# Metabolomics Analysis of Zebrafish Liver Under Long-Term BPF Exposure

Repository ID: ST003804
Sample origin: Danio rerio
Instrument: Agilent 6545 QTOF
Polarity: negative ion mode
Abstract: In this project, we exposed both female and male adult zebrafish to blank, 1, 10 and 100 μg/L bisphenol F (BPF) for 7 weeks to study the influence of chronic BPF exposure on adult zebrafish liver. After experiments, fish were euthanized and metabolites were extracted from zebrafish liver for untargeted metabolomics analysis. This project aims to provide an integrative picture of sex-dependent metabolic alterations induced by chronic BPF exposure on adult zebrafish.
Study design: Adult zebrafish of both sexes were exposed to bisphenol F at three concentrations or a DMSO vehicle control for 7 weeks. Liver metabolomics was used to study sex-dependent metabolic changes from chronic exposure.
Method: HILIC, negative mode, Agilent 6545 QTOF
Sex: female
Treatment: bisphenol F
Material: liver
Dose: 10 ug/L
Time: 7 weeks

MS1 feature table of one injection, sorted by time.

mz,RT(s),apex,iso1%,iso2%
159.0,388,3.2e2,-,-
267.1,390,3.9e2,-,-
293.2,391,2.7e2,-,-
157.1,393,2.9e2,-,-
237.1,395,2.5e2,-,-
165.0,396,3.4e2,-,-
686.1,396,2.9e2,-,-
182.0,397,3.8e2,-,-
171.0,397,3.0e2,-,-
533.1,398,2.6e2,-,-
453.1,400,4.2e2,-,-
236.0,400,3.4e2,-,-
189.0,401,3.8e2,-,-
560.9,413,2.8e2,-,-
175.1,413,2.4e2,-,-
204.1,415,3.7e2,-,-
173.0,415,3.5e2,-,-
83.0,416,3.8e2,-,-
145.0,416,3.7e2,-,-
115.1,418,3.8e2,-,-
114.0,422,3.1e2,-,-
427.1,423,4.4e2,-,-
134.0,423,3.7e2,-,-
157.1,425,3.9e2,-,-
193.0,430,4.1e2,-,-
177.0,431,3.2e2,-,-
557.1,431,2.5e2,-,-
317.0,432,4.1e2,-,-
194.9,432,3.6e2,-,-
536.1,432,3.4e2,-,-
229.0,433,3.6e2,-,-
191.0,433,3.2e2,-,-
270.0,434,3.6e2,-,-
183.0,435,3.7e2,-,-
121.0,435,3.0e2,-,-
129.0,435,3.0e2,-,-
560.9,436,2.9e2,-,-
115.1,439,4.4e2,-,-
157.1,439,3.3e2,-,-
342.1,440,3.7e2,-,-
160.0,441,4.2e2,-,-
505.2,441,4.1e2,-,-
143.1,444,3.5e2,-,-
851.2,445,4.3e2,-,-
549.2,445,3.9e2,-,-
930.2,446,3.5e2,-,-
383.1,448,4.4e2,-,-
524.0,450,3.3e2,-,-
327.0,452,3.7e2,-,-
176.9,454,3.7e2,-,-
174.9,454,3.1e2,-,-
121.0,454,2.7e2,-,-
275.0,455,4.5e2,-,-
390.9,455,4.2e2,-,-
221.0,455,3.9e2,-,-
560.9,456,3.5e2,-,-
305.0,458,4.0e2,-,-
294.0,459,3.2e2,-,-
393.0,462,2.8e2,-,-
260.0,465,3.4e2,-,-
163.0,466,3.1e2,-,-
387.0,467,4.0e2,-,-
535.0,467,3.3e2,-,-
445.1,469,4.4e2,-,-
85.0,470,3.2e2,-,-
115.1,471,4.0e2,-,-
96.0,477,3.3e2,-,-
166.1,479,2.9e2,-,-
209.0,481,2.7e2,-,-
766.0,486,3.6e2,-,-
143.9,487,3.3e2,-,-
85.0,489,4.0e2,-,-
111.0,492,3.8e2,-,-
250.0,494,3.7e2,-,-
157.1,494,3.0e2,-,-
742.1,494,2.8e2,-,-
154.0,496,3.7e2,-,-
96.0,497,3.9e2,-,-
121.0,499,3.0e2,-,-
115.0,501,3.4e2,-,-
143.1,506,3.7e2,-,-
293.2,507,2.7e2,-,-
77.0,509,4.3e2,-,-
483.0,512,4.1e2,-,-
166.1,513,2.8e2,-,-
143.1,515,2.4e2,-,-
167.0,518,3.4e2,-,-
374.8,528,4.0e2,-,-
300.9,528,4.0e2,-,-
358.8,530,4.1e2,-,-
123.9,531,2.8e2,-,-
166.9,532,3.7e2,-,-
304.9,534,3.5e2,-,-
97.0,548,3.2e2,-,-
522.0,554,3.1e2,-,-
143.1,559,3.2e2,-,-
157.1,560,2.6e2,-,-
81.0,561,2.8e2,-,-
107.9,568,2.5e2,-,-
81.0,583,3.5e2,-,-
